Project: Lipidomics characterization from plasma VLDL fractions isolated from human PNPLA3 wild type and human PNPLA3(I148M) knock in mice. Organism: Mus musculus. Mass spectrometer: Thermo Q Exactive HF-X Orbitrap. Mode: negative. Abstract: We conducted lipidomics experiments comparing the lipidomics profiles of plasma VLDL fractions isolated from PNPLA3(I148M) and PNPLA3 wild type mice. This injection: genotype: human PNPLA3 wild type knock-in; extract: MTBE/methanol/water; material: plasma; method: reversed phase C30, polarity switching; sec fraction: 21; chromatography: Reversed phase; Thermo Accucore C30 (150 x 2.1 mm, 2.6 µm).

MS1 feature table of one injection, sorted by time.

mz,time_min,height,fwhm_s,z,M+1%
222.898,0.10,5.3e4,11,-,-
209.926,0.15,5.7e4,8,-,-
844.949,0.19,6.2e4,5,-,-
249.010,0.22,8.9e4,8,-,-
229.050,0.22,4.9e4,18,-,-
212.965,0.24,5.0e4,29,-,-
304.914,0.25,4.9e4,11,-,-
261.120,0.27,5.0e4,5,-,-
249.002,0.28,1.7e5,14,-,-
568.893,0.30,6.0e4,44,-,-
384.936,0.30,4.9e4,8,-,-
215.868,0.31,1.7e5,6,-,-
225.897,0.31,1.6e5,10,-,-
348.858,0.31,6.9e4,16,-,-
346.860,0.31,5.5e4,13,-,-
248.937,0.33,8.1e4,8,-,-
540.858,0.34,5.1e4,12,-,-
343.995,0.34,4.9e4,25,-,-
229.998,0.37,5.1e4,5,-,-
618.868,0.40,6.0e4,52,-,-
236.929,0.43,7.9e4,11,-,-
312.043,0.48,5.5e4,18,-,-
304.914,0.49,7.2e4,12,-,-
346.884,0.49,5.2e4,10,-,-
235.919,0.49,5.1e4,6,-,-
249.002,0.52,1.7e5,7,-,-
606.849,0.61,8.6e4,12,-,-
514.921,0.63,6.3e4,12,-,-
339.904,0.66,9.7e4,44,-,-
248.827,0.66,5.9e4,15,-,-
248.945,0.69,2.0e5,18,-,-
261.120,0.70,7.4e4,37,-,-
215.868,0.72,2.1e5,7,-,-
352.854,0.72,1.5e5,4,-,-
236.930,0.72,1.3e5,19,-,-
343.995,0.75,5.3e4,12,-,-
243.060,0.77,4.9e4,12,-,-
229.050,0.78,5.2e4,4,-,-
337.906,0.80,1.8e5,43,-,-
844.949,0.80,5.3e4,9,-,-
247.105,0.81,6.0e4,27,-,-
265.072,0.81,5.8e4,47,-,-
369.878,0.83,1.0e5,40,-,-
458.895,0.83,5.6e4,20,-,-
222.898,0.84,1.0e5,34,-,-
371.876,0.84,5.6e4,14,-,-
249.008,0.85,1.6e5,24,-,-
392.820,0.85,5.4e4,6,-,-
249.120,0.85,5.4e4,4,-,-
212.882,0.87,2.1e5,6,-,-
562.874,0.87,1.7e5,36,-,-
378.933,0.87,1.1e5,40,-,-
250.981,0.87,9.0e4,25,-,-
588.900,0.87,7.8e4,14,-,-
333.077,0.87,6.4e4,5,-,-
384.936,0.87,6.1e4,15,-,-
239.903,0.87,5.6e4,20,-,-
285.909,0.88,6.6e4,8,-,-
224.803,0.88,6.3e4,44,-,-
424.888,0.90,9.3e4,33,-,-
248.949,0.91,1.8e5,35,-,-
329.108,0.91,1.0e5,43,-,-
249.002,0.95,1.7e5,24,-,-
409.109,0.96,1.1e5,6,-,-
224.948,0.98,1.7e5,13,-,-
262.989,0.98,5.5e4,14,-,-
349.945,1.01,1.8e5,4,-,-
241.994,1.01,1.7e5,5,-,-
218.965,1.01,1.5e5,4,-,-
269.844,1.01,1.4e5,4,-,-
213.873,1.01,1.3e5,5,-,-
285.853,1.01,1.1e5,4,-,-
212.911,1.01,1.1e5,3,-,-
456.898,1.01,6.5e4,48,-,-
301.526,1.01,5.9e4,38,-,-
238.932,1.02,1.8e5,4,-,-
283.856,1.02,1.8e5,4,-,-
316.949,1.02,1.6e5,13,-,-
306.919,1.02,1.5e5,12,-,-
225.897,1.02,1.5e5,7,-,-
222.878,1.02,1.0e5,4,-,-
296.890,1.02,9.1e4,7,-,-
526.836,1.02,7.1e4,16,-,-
220.877,1.02,6.0e4,4,-,-
494.872,1.04,2.0e5,13,-,-
458.913,1.04,1.0e5,17,-,-
498.866,1.04,9.7e4,7,-,-
521.890,1.04,5.7e4,8,-,-
510.883,1.05,1.3e5,16,-,-
460.911,1.05,1.3e5,12,-,-
474.927,1.05,6.7e4,10,-,-
225.017,1.05,5.0e4,9,-,-
298.943,1.06,1.6e5,10,-,-
520.912,1.06,1.3e5,19,-,-
241.144,1.06,1.2e5,13,-,-
462.908,1.06,9.0e4,12,-,-
490.878,1.06,5.7e4,9,-,-
226.966,1.08,7.9e4,9,-,-
492.874,1.09,1.3e5,16,-,-
530.829,1.09,9.6e4,17,-,-
544.846,1.09,7.3e4,20,-,-
512.881,1.09,6.8e4,9,-,-
556.870,1.09,6.5e4,5,-,-
248.827,1.09,5.2e4,17,-,-
476.923,1.09,5.1e4,10,-,-
506.895,1.11,1.5e5,27,-,-
508.888,1.11,1.2e5,15,-,-
542.849,1.11,1.2e5,14,-,-
284.114,1.11,6.6e4,12,-,-
578.869,1.11,6.5e4,7,-,-
496.868,1.12,1.3e5,16,-,-
374.907,1.12,9.3e4,12,-,-
452.923,1.12,7.3e4,9,-,-
458.895,1.12,6.8e4,32,-,-
246.906,1.14,2.1e5,13,-,-
384.936,1.14,1.0e5,16,-,-
442.895,1.14,7.1e4,6,-,-
228.160,1.14,6.6e4,11,-,-
225.007,1.14,5.8e4,15,-,-
247.795,1.14,4.8e4,13,-,-
249.120,1.15,6.3e4,8,-,-
844.948,1.15,6.1e4,27,-,-
261.120,1.15,5.7e4,17,-,-
546.843,1.15,5.1e4,10,-,-
250.980,1.15,5.0e4,10,-,-
239.092,1.17,1.8e5,10,-,-
227.071,1.17,1.7e5,10,-,-
224.945,1.17,8.7e4,6,-,-
238.072,1.17,7.1e4,9,-,-
249.117,1.17,5.6e4,31,-,-
250.160,1.17,5.3e4,8,-,-
237.076,1.18,6.1e4,20,-,-
212.979,1.18,5.4e4,14,-,-
305.119,1.20,2.1e5,12,-,-
582.882,1.20,6.3e4,10,-,-
283.856,1.20,6.2e4,10,-,-
299.027,1.20,5.8e4,4,-,-
333.114,1.20,5.3e4,6,-,-
532.826,1.20,5.1e4,13,-,-
239.067,1.20,5.0e4,15,-,-
211.097,1.21,2.2e5,11,-,-
568.893,1.21,7.2e4,33,-,-
517.203,1.21,5.1e4,10,-,-
249.006,1.23,1.5e5,17,-,-
411.161,1.23,1.1e5,13,1,37
253.082,1.23,4.9e4,14,-,-
272.899,1.23,4.9e4,10,-,-
261.135,1.24,6.1e4,7,-,-
248.949,1.26,1.3e5,21,-,-
552.942,1.26,5.4e4,11,-,-
213.055,1.27,1.1e5,12,-,-
249.964,1.27,5.6e4,15,-,-
229.144,1.27,5.4e4,8,-,-
322.971,1.29,1.1e5,10,-,-
209.154,1.29,8.8e4,11,-,-
538.973,1.30,2.1e5,10,-,-
253.145,1.30,1.1e5,15,-,-
221.800,1.30,9.2e4,66,-,-
348.857,1.30,5.2e4,12,-,-
295.155,1.32,9.3e4,12,-,-
324.968,1.32,8.8e4,9,-,-
602.854,1.32,4.9e4,12,-,-
248.940,1.33,1.9e5,22,-,-
201.113,1.33,1.3e5,9,-,-
222.898,1.33,7.8e4,111,-,-
275.100,1.33,7.2e4,20,-,-
235.919,1.33,5.5e4,21,-,-
215.128,1.36,6.6e4,6,-,-
333.077,1.38,1.5e5,6,-,-
221.154,1.38,7.4e4,12,-,-
236.105,1.39,1.1e5,11,-,-
235.170,1.41,6.4e4,6,-,-
250.160,1.42,5.0e4,18,-,-
215.051,1.44,8.3e4,8,-,-
552.942,1.44,5.2e4,7,-,-
654.826,1.44,4.9e4,6,-,-
282.098,1.45,9.9e4,9,-,-
317.082,1.45,9.2e4,7,-,-
224.948,1.45,8.4e4,27,-,-
248.730,1.45,8.3e4,27,-,-
225.795,1.45,6.8e4,71,-,-
523.102,1.47,2.0e5,8,1,36
455.114,1.47,8.2e4,4,-,-
348.883,1.47,6.3e4,35,-,-
242.083,1.48,8.7e4,9,-,-
224.803,1.48,7.6e4,111,-,-
229.050,1.48,5.3e4,20,-,-
304.914,1.48,5.1e4,11,-,-
325.054,1.50,5.5e4,5,-,-
248.896,1.52,2.0e5,4,-,-
223.798,1.52,1.2e5,81,-,-
347.876,1.52,8.7e4,46,-,-
204.957,1.52,5.2e4,27,-,-
237.076,1.54,6.4e4,10,-,-
249.964,1.54,4.9e4,11,-,-
248.949,1.55,1.3e5,8,-,-
249.006,1.57,1.8e5,5,-,-
224.944,1.57,1.1e5,16,-,-
249.024,1.57,9.8e4,10,-,-
236.929,1.57,9.4e4,30,-,-
248.945,1.58,1.3e5,7,-,-
239.067,1.58,6.5e4,22,-,-
348.858,1.58,6.5e4,5,-,-
227.906,1.58,6.1e4,25,-,-
446.906,1.60,5.8e4,27,-,-
293.140,1.61,8.3e4,10,-,-
285.909,1.61,5.0e4,9,-,-
312.920,1.64,5.8e4,30,-,-
289.087,1.67,1.1e5,9,-,-
356.888,1.70,5.1e4,13,-,-
249.009,1.75,9.7e4,20,-,-
212.979,1.76,5.2e4,6,-,-
249.964,1.76,4.9e4,10,-,-
346.885,1.78,5.5e4,11,-,-
262.990,1.79,4.8e4,36,-,-
224.941,1.82,9.2e4,10,-,-
349.873,1.82,6.8e4,87,-,-
224.895,1.82,6.5e4,35,-,-
248.941,1.84,2.0e5,24,-,-
249.002,1.84,2.0e5,33,-,-
458.895,1.84,5.6e4,11,-,-
411.104,1.85,6.2e4,5,-,-
348.883,1.85,5.1e4,9,-,-
227.028,1.91,7.9e4,25,-,-
212.965,1.93,5.3e4,54,-,-
230.042,1.94,5.3e4,19,-,-
247.795,1.96,5.4e4,34,-,-
490.858,1.96,5.0e4,15,-,-
446.906,1.97,6.5e4,14,-,-
249.214,1.99,5.2e4,8,-,-
204.957,1.99,4.9e4,29,-,-
294.179,1.99,4.8e4,5,-,-
624.859,2.00,7.0e4,51,-,-
247.105,2.00,5.1e4,28,-,-
348.857,2.03,6.1e4,14,-,-
235.919,2.05,6.0e4,34,-,-
248.730,2.06,8.8e4,19,-,-
272.899,2.06,6.2e4,51,-,-
456.898,2.06,5.2e4,48,-,-
540.923,2.06,5.1e4,11,-,-
376.068,2.08,5.2e4,7,-,-
249.117,2.09,6.2e4,34,-,-
283.192,2.11,8.2e4,19,-,-
421.227,2.11,7.7e4,12,-,-
348.883,2.12,5.5e4,7,-,-
331.973,2.14,5.2e4,30,-,-
390.822,2.15,5.7e4,28,-,-
250.981,2.17,6.2e4,49,-,-
227.907,2.18,7.6e4,20,-,-
384.936,2.20,9.1e4,21,-,-
640.810,2.21,5.2e4,11,-,-
346.997,2.23,6.1e4,12,-,-
346.884,2.24,6.3e4,19,-,-
844.948,2.26,7.6e4,42,-,-
294.181,2.26,6.2e4,11,-,-
508.893,2.27,5.8e4,12,-,-
248.997,2.30,1.6e5,32,-,-
424.888,2.30,1.2e5,141,-,-
229.050,2.30,5.3e4,17,-,-
248.949,2.32,1.9e5,51,-,-
285.909,2.32,7.0e4,44,-,-
230.956,2.33,8.3e4,81,-,-
316.961,2.33,5.9e4,18,-,-
249.006,2.36,1.9e5,6,-,-
250.160,2.38,5.7e4,16,-,-
312.919,2.38,5.1e4,7,-,-
294.954,2.38,4.9e4,8,-,-
262.989,2.39,5.7e4,31,-,-
229.008,2.41,7.8e4,35,-,-
588.331,2.45,7.2e4,5,-,-
486.952,2.45,5.0e4,39,-,-
248.943,2.47,1.8e5,7,-,-
640.810,2.47,5.3e4,10,-,-
534.931,2.48,5.7e4,35,-,-
426.886,2.48,5.4e4,51,-,-
249.007,2.50,1.9e5,4,-,-
224.941,2.50,9.5e4,11,-,-
239.903,2.50,5.2e4,16,-,-
540.924,2.50,5.0e4,23,-,-
564.331,2.53,1.0e5,9,-,-
249.118,2.53,5.9e4,27,-,-
244.055,2.54,5.9e4,34,-,-
485.140,2.56,8.8e4,6,-,-
249.009,2.59,1.3e5,10,-,-
392.820,2.59,7.3e4,95,-,-
250.160,2.59,6.3e4,24,-,-
610.842,2.59,5.5e4,21,-,-
304.914,2.62,6.8e4,24,-,-
247.795,2.62,5.3e4,20,-,-
348.883,2.63,6.2e4,36,-,-
586.838,2.63,5.6e4,11,-,-
590.897,2.63,5.2e4,12,-,-
380.931,2.65,6.2e4,59,-,-
331.973,2.65,6.1e4,31,-,-
249.117,2.66,7.4e4,41,-,-
272.051,2.68,5.6e4,11,-,-
357.905,2.70,8.6e4,18,-,-
224.943,2.71,9.1e4,16,-,-
235.919,2.71,6.2e4,81,-,-
346.997,2.71,5.9e4,12,-,-
249.002,2.73,2.0e5,10,-,-
204.957,2.73,6.5e4,13,-,-
362.876,2.74,1.5e5,5,-,-
250.981,2.74,1.2e5,12,-,-
285.909,2.74,1.1e5,6,-,-
272.899,2.74,6.7e4,71,-,-
505.903,2.74,5.0e4,6,-,-
248.830,2.79,7.0e4,12,-,-
224.895,2.80,4.9e4,9,-,-
212.965,2.82,6.0e4,6,-,-
229.050,2.83,5.8e4,10,-,-
349.873,2.85,6.2e4,20,-,-
356.888,2.86,5.8e4,15,-,-
256.955,2.88,1.3e5,14,-,-
212.988,2.88,5.5e4,8,-,-
371.876,2.89,7.6e4,65,-,-
248.997,2.92,2.0e5,23,-,-
225.908,2.92,1.0e5,51,-,-
508.893,2.92,6.3e4,35,-,-
312.920,2.92,5.6e4,20,-,-
590.898,2.94,5.5e4,6,-,-
348.857,2.95,6.2e4,13,-,-
301.526,2.97,5.1e4,29,-,-
224.803,2.97,5.1e4,6,-,-
248.949,2.98,2.0e5,25,-,-
248.827,2.98,7.4e4,34,-,-
371.119,2.98,5.3e4,11,-,-
456.898,3.00,6.0e4,22,-,-
663.436,3.03,7.1e4,10,-,-
384.936,3.03,6.4e4,9,-,-
212.979,3.03,6.0e4,12,-,-
346.997,3.03,5.9e4,14,-,-
247.105,3.03,5.4e4,44,-,-
576.883,3.03,5.4e4,9,-,-
638.811,3.04,7.9e4,4,-,-
339.200,3.06,1.8e5,21,1,22
349.874,3.06,7.1e4,28,-,-
222.897,3.06,6.9e4,7,-,-
227.906,3.06,5.5e4,9,-,-
225.795,3.06,4.9e4,29,-,-
248.941,3.07,2.0e5,7,-,-
212.882,3.07,1.7e5,21,-,-
248.944,3.15,1.8e5,6,-,-
390.822,3.15,6.0e4,14,-,-
249.214,3.16,6.7e4,6,-,-
249.006,3.18,1.8e5,5,-,-
588.835,3.18,5.9e4,13,-,-
227.906,3.18,5.7e4,5,-,-
642.807,3.18,5.1e4,6,-,-
506.872,3.21,5.2e4,19,-,-
248.939,3.22,1.7e5,5,-,-
248.730,3.22,9.5e4,54,-,-
212.979,3.24,7.4e4,8,-,-
466.945,3.25,9.2e4,43,-,-
348.857,3.25,6.1e4,5,-,-
504.875,3.25,5.6e4,10,-,-
250.980,3.25,5.4e4,5,-,-
331.973,3.27,6.3e4,22,-,-
486.342,3.27,5.4e4,5,-,-
248.830,3.31,7.7e4,36,-,-
249.964,3.31,5.4e4,7,-,-
460.892,3.31,5.1e4,15,-,-
224.943,3.34,7.8e4,8,-,-
244.055,3.34,6.5e4,21,-,-
540.924,3.34,5.8e4,13,-,-
272.051,3.36,7.7e4,25,-,-
262.990,3.36,5.5e4,49,-,-
513.369,3.37,1.7e5,10,1,32
650.404,3.37,1.1e5,5,-,-
641.378,3.37,8.3e4,12,-,-
621.868,3.37,5.5e4,5,-,-
231.048,3.37,5.2e4,12,-,-
590.898,3.39,7.7e4,19,-,-
602.854,3.39,7.2e4,32,-,-
522.910,3.39,7.2e4,39,-,-
556.871,3.39,7.1e4,9,-,-
638.814,3.39,7.0e4,12,-,-
426.886,3.40,5.4e4,28,-,-
566.347,3.42,1.2e5,10,-,-
640.810,3.42,9.6e4,29,-,-
642.807,3.42,8.2e4,26,-,-
249.964,3.42,6.8e4,6,-,-
658.820,3.42,6.1e4,42,-,-
486.952,3.42,5.7e4,18,-,-
249.118,3.43,7.0e4,28,-,-
586.838,3.43,5.5e4,14,-,-
222.898,3.43,5.4e4,67,-,-
505.904,3.45,5.3e4,19,-,-
248.730,3.46,9.6e4,12,-,-
285.909,3.46,5.3e4,9,-,-
371.119,3.48,6.7e4,16,-,-
576.883,3.49,7.4e4,21,-,-
484.333,3.52,1.0e5,10,-,-
634.881,3.52,8.9e4,24,-,-
616.870,3.52,5.5e4,42,-,-
844.948,3.54,7.0e4,61,-,-
623.358,3.54,6.1e4,15,-,-
480.961,3.54,5.7e4,47,-,-
348.883,3.54,5.7e4,58,-,-
227.906,3.57,5.9e4,29,-,-
